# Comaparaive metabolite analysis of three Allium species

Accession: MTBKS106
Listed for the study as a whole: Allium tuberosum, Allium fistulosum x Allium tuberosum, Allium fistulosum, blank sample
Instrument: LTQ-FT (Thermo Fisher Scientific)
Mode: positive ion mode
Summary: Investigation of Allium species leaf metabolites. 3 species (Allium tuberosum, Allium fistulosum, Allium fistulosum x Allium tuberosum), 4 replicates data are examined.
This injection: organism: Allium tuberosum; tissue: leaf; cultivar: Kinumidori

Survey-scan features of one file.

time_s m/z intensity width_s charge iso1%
2770 591.490 6.9e4 101 - -
2770 937.591 3.3e4 114 - -
2770 1120.738 1.4e4 21 - -
2772 1103.710 3.0e4 91 - -
2772 850.256 1.3e4 34 - -
2774 753.571 3.7e4 83 - -
2774 540.605 2.3e4 23 - -
2774 1123.721 1.6e4 33 - -
2774 1125.652 1.2e4 16 - -
2775 477.782 3.5e4 57 - -
2775 934.582 3.1e4 71 - -
2775 554.169 2.2e4 54 - -
2775 609.312 1.7e4 18 - -
2777 917.615 4.9e4 116 - -
2777 371.102 2.4e4 34 - -
2777 592.514 1.5e4 37 - -
2777 541.276 1.3e4 15 - -
2778 1102.702 6.8e4 1440 - -
2780 1268.726 3.6e4 93 - -
2780 1134.752 2.1e4 59 - -
2780 868.064 1.2e4 8 - -
2780 611.278 1.2e4 28 - -
2782 946.652 2.4e4 54 - -
2782 1139.697 1.4e4 45 - -
2782 999.679 1.4e4 33 - -
2783 463.138 3.9e4 21 - -
2783 916.589 2.1e4 69 - -
2783 464.125 1.8e4 46 - -
2785 854.502 1.7e4 14 - -
2785 391.105 1.6e4 52 - -
2785 481.158 1.5e4 14 - -
2785 743.194 1.3e4 16 - -
2786 810.873 2.4e4 21 - -
2786 812.423 2.0e4 62 - -
2788 754.574 2.4e4 76 - -
2789 389.120 4.1e4 9 - -
2789 759.559 1.8e4 9 - -
2789 717.232 1.3e4 22 - -
2791 463.126 6.1e4 66 - -
2791 687.186 1.4e4 14 - -
2793 853.499 3.9e4 27 - -
2793 382.030 3.1e4 105 - -
2793 1102.671 1.9e4 8 - -
2793 753.584 1.5e4 117 - -
2793 377.046 1.4e4 54 - -
2793 538.142 1.3e4 53 - -
2793 1094.860 1.2e4 6 - -
2794 485.266 2.7e4 23 - -
2794 540.940 2.4e4 23 - -
2794 521.137 2.1e4 103 - -
2794 198.185 1.7e4 14 - -
2794 845.815 1.6e4 12 - -
2794 376.028 1.4e4 63 - -
2796 1267.723 3.5e4 34 - -
2796 810.375 2.4e4 17 - -
2796 1126.693 1.9e4 17 - -
2796 932.661 1.7e4 28 - -
2796 464.125 1.6e4 11 - -
2796 915.547 1.2e4 14 - -
2797 235.185 2.4e4 6 - -
2799 933.615 1.8e4 77 - -
2799 628.184 1.6e4 50 - -
2802 583.417 4.0e4 12 1 44
2802 464.124 1.5e4 12 - -
2802 915.568 1.4e4 9 - -
2802 1140.698 1.3e4 30 - -
2804 601.427 6.1e4 12 1 55
2804 389.120 4.1e4 8 - -
2804 618.431 3.1e4 9 - -
2804 686.189 1.6e4 22 - -
2804 345.283 1.4e4 11 - -
2805 658.410 3.1e4 9 - -
2805 1159.759 1.7e4 14 - -
2807 738.510 6.1e4 185 - -
2807 378.029 4.0e4 12 - -
2807 485.768 1.4e4 14 - -
2808 669.175 1.9e4 17 - -
2808 537.160 1.8e4 38 - -
2808 700.458 1.8e4 9 - -
2808 868.567 1.8e4 22 - -
2810 464.125 1.7e4 15 - -
2810 986.668 1.4e4 11 - -
2811 811.406 3.0e4 45 - -
2813 266.233 2.1e4 32 - -
2814 758.589 1.6e4 21 - -
2814 609.313 1.4e4 48 - -
2814 782.455 1.4e4 34 - -
2816 953.565 1.4e4 26 - -
2816 1140.699 1.3e4 18 - -
2817 376.048 2.0e4 8 - -
2817 932.611 1.5e4 25 - -
2817 628.184 1.2e4 20 - -
2819 739.514 3.1e4 108 - -
2819 810.385 2.4e4 14 - -
2822 463.126 5.8e4 34 - -
2823 628.184 1.5e4 18 - -
2823 1118.691 1.3e4 30 - -
2825 601.428 3.2e4 12 - -
2825 1072.243 3.0e4 13 - -
2825 465.135 1.8e4 29 - -
